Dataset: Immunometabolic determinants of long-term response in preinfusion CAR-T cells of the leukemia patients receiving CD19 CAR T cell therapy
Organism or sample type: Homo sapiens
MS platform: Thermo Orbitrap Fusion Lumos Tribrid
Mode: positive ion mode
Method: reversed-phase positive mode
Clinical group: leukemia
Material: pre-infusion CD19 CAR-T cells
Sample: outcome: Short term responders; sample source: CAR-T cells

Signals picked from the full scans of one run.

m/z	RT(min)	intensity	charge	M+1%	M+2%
124.0869	5.94	3.3e5	-	-	-
219.0570	5.98	1.8e5	-	-	-
107.0702	6.00	3.0e5	-	-	-
144.1747	6.00	1.9e5	-	-	-
1051.5618	6.01	1.8e5	-	-	-
1294.1486	6.01	1.5e5	-	-	-
1201.5701	6.02	2.6e5	-	-	-
227.1279	6.02	2.1e5	-	-	-
1293.7627	6.02	1.9e5	-	-	-
1201.4271	6.02	2.4e5	1	55	-
1201.6398	6.02	1.7e5	-	-	-
1293.6877	6.03	2.0e5	-	-	-
1121.6637	6.04	1.5e5	-	-	-
1051.6886	6.06	1.9e5	-	-	-
1121.1339	6.06	1.7e5	-	-	-
244.2271	6.07	3.0e5	-	-	-
1120.5949	6.08	3.9e5	1	47	32
1201.4944	6.08	2.5e5	-	-	-
1399.8197	6.08	1.9e5	3	251	-
198.1484	6.08	1.6e5	-	-	-
1120.1937	6.09	8.0e5	1	28	-
1200.2769	6.09	7.0e5	1	26	-
1120.5277	6.09	6.6e5	1	46	-
1292.6855	6.09	6.2e5	-	-	-
1200.1389	6.09	6.2e5	1	19	-
1050.4366	6.09	6.0e5	1	36	-
1200.3520	6.09	5.8e5	1	39	-
1120.1263	6.09	5.6e5	-	-	-
1050.3064	6.09	5.4e5	-	-	-
1292.5288	6.09	5.2e5	-	-	-
1120.4630	6.09	5.1e5	-	-	-
1050.1209	6.09	4.6e5	2	68	-
178.2853	6.09	4.3e5	-	-	-
1200.0623	6.09	4.3e5	-	-	-
1292.3001	6.09	4.1e5	-	-	-
1400.0730	6.09	3.7e5	-	-	-
1292.8425	6.09	3.5e5	-	-	-
1120.0581	6.09	3.4e5	3	204	-
988.4681	6.09	2.8e5	1	32	-
1200.6365	6.09	2.8e5	-	-	-
1200.7111	6.09	2.2e5	2	93	-
1047.6203	6.09	1.9e5	-	-	-
988.7594	6.09	1.7e5	-	-	-
1401.5758	6.09	1.7e5	-	-	-
988.6438	6.09	1.7e5	-	-	-
1292.4523	6.10	7.8e5	-	-	-
1199.9904	6.10	4.6e5	2	115	-
1050.3704	6.10	4.5e5	1	36	-
1292.6064	6.10	4.1e5	-	-	-
1399.9877	6.10	3.6e5	-	-	-
1292.9126	6.10	3.4e5	-	-	-
1050.2426	6.10	3.2e5	2	71	-
1199.9174	6.10	2.1e5	-	-	-
1200.7807	6.10	1.6e5	2	110	-
1401.4870	6.10	1.6e5	-	-	-
1200.4185	6.11	5.5e5	-	-	-
1292.7585	6.11	4.8e5	-	-	-
1400.3210	6.11	3.6e5	-	-	-
988.9351	6.11	3.1e5	-	-	-
988.6981	6.11	2.7e5	-	-	-
1119.9900	6.11	2.5e5	3	300	-
1053.9729	6.11	1.5e5	-	-	-
184.2045	6.12	1.1e6	1	13	-
131.1174	6.12	9.0e5	-	-	-
146.1528	6.12	3.8e5	-	-	-
1119.9236	6.12	2.9e5	-	-	-
1400.2348	6.12	2.9e5	-	-	-
1200.5588	6.12	2.8e5	-	-	-
1050.6832	6.12	2.1e5	-	-	-
988.5840	6.12	1.6e5	-	-	-
128.1422	6.12	1.5e5	-	-	-
1050.5533	6.12	2.5e5	-	-	-
169.0856	6.17	5.3e5	-	-	-
246.1332	6.17	3.5e5	-	-	-
229.1068	6.17	2.1e5	-	-	-
239.1258	6.21	2.4e5	-	-	-
313.1806	6.22	2.6e5	-	-	-
183.0780	6.23	2.2e5	-	-	-
122.0963	6.25	1.4e6	-	-	-
131.1178	6.25	7.9e5	-	-	-
1009.8399	6.27	3.5e5	-	-	-
1010.1412	6.27	3.0e5	-	-	-
1122.0444	6.27	2.5e5	-	-	-
1121.9322	6.27	2.3e5	3	112	-
1121.8208	6.27	2.0e5	3	152	-
233.0786	6.27	1.9e5	-	-	-
841.9530	6.27	1.7e5	-	-	-
1262.0478	6.27	1.6e5	-	-	-
1122.3774	6.27	1.4e5	-	-	-
295.1518	6.28	4.2e5	-	-	-
1262.1726	6.28	1.7e5	-	-	-
1009.7400	6.28	1.6e5	-	-	-
918.4926	6.28	1.5e5	-	-	-
1009.9408	6.29	3.5e5	-	-	-
1010.0415	6.29	2.6e5	-	-	-
918.4029	6.29	1.9e5	-	-	-
1010.3417	6.29	1.5e5	-	-	-
918.3114	6.30	2.3e5	-	-	-
1010.2408	6.31	1.6e5	-	-	-
171.1491	6.32	4.7e5	-	-	-
312.1680	6.32	1.6e5	-	-	-
167.0127	6.34	3.5e5	-	-	-
272.1756	6.34	2.0e5	-	-	-
311.1651	6.36	1.1e6	-	-	-
311.1470	6.38	2.1e5	-	-	-
253.1618	6.40	7.2e5	1	13	-
318.1913	6.40	2.7e5	-	-	-
1030.1695	6.42	1.9e5	3	119	-
271.1724	6.44	1.3e6	-	-	-
237.1100	6.47	1.9e5	-	-	-
212.1645	6.49	3.0e5	-	-	-
230.1752	6.49	1.7e5	-	-	-
252.1572	6.49	1.5e5	-	-	-
630.3996	6.51	1.8e5	-	-	-
637.7378	6.51	1.8e5	-	-	-
332.2253	6.52	1.4e5	-	-	-
1319.6812	6.52	1.4e5	-	-	-
124.0869	6.53	7.1e5	-	-	-
140.0817	6.53	2.5e5	-	-	-
652.4129	6.53	1.7e5	-	-	-
126.1025	6.53	1.6e5	-	-	-
1222.1963	6.55	1.7e5	-	-	-
1222.0528	6.55	1.6e5	-	-	-
131.1178	6.58	8.7e5	-	-	-
283.1726	6.59	1.7e5	-	-	-
323.1652	6.64	1.5e5	-	-	-
118.0862	6.66	1.3e6	-	-	-
309.1495	6.66	6.0e5	-	-	-
262.2377	6.68	2.7e5	-	-	-
122.0964	6.71	1.5e6	-	-	-
136.0215	6.71	2.0e5	-	-	-
288.1806	6.71	1.9e5	-	-	-
193.1224	6.71	1.9e5	-	-	-
251.1463	6.72	6.0e5	-	-	-
311.1468	6.72	4.5e5	1	16	-
270.1599	6.73	3.6e5	-	-	-
244.2272	6.74	1.5e5	-	-	-
199.1149	6.74	1.5e5	-	-	-
155.1066	6.76	5.8e5	1	10	-
109.1011	6.76	1.5e5	-	-	-
327.1964	6.78	3.8e5	-	-	-
295.1519	6.78	1.8e5	-	-	-
131.1178	6.79	7.0e5	-	-	-
118.0862	6.82	1.4e6	-	-	-
334.1862	6.85	2.7e5	-	-	-
122.0964	6.86	1.4e6	-	-	-
266.1728	6.86	1.4e6	1	19	-
244.1908	6.86	1.3e6	1	14	-
198.1853	6.86	3.7e5	-	-	-
124.0869	6.86	2.1e5	-	-	-
180.1748	6.86	1.7e5	-	-	-
131.1178	6.87	6.9e5	-	-	-
401.1596	6.87	1.5e5	-	-	-
195.1380	6.88	1.1e6	1	14	-
213.1485	6.88	3.2e5	-	-	-
177.1275	6.88	1.6e5	-	-	-
137.0960	6.89	3.3e5	-	-	-
230.1752	6.89	2.6e5	-	-	-
327.1600	6.90	4.2e5	-	-	-
274.0839	6.92	2.8e5	-	-	-
257.0573	6.93	6.6e5	1	11	-
279.0393	6.93	3.5e5	-	-	-
159.0804	6.93	2.8e5	-	-	-
299.1104	6.95	1.5e5	-	-	-
131.1178	6.96	7.1e5	-	-	-
369.2069	6.98	1.6e5	-	-	-
253.1048	7.01	2.1e5	-	-	-
178.2834	7.02	2.0e5	-	-	-
339.1964	7.03	3.7e5	-	-	-
131.1178	7.04	6.7e5	-	-	-
124.0869	7.06	3.0e5	-	-	-
284.9612	7.06	2.7e5	-	-	-
286.9583	7.06	2.2e5	-	-	-
327.1415	7.07	3.8e5	1	16	-
322.1863	7.07	2.4e5	-	-	-
123.0804	7.08	5.7e5	1	11	-
200.2373	7.09	4.4e5	-	-	-
181.1224	7.09	1.6e5	-	-	-
369.1885	7.12	2.2e5	1	22	-
131.1178	7.13	6.1e5	-	-	-
383.1745	7.14	2.4e5	-	-	-
304.1757	7.14	1.6e5	-	-	-
329.2144	7.16	7.6e5	1	22	-
214.2529	7.16	6.3e5	1	20	-
302.1964	7.17	2.8e5	-	-	-
1048.8231	7.18	3.1e5	2	107	-
131.1178	7.19	6.3e5	-	-	-
261.1098	7.19	3.8e5	1	12	-
1049.0741	7.19	3.7e5	2	70	-
200.2373	7.20	7.2e5	1	12	-
227.1279	7.20	3.1e5	-	-	-
385.1833	7.20	2.5e5	-	-	-
1048.5729	7.20	1.6e5	-	-	-
358.2278	7.21	2.8e5	-	-	-
301.2851	7.22	4.8e5	-	-	-
240.2323	7.22	2.1e5	-	-	-
311.1458	7.23	2.1e5	-	-	-
293.1728	7.24	1.7e5	-	-	-
178.2835	7.25	2.2e5	-	-	-
131.1178	7.29	5.8e5	-	-	-
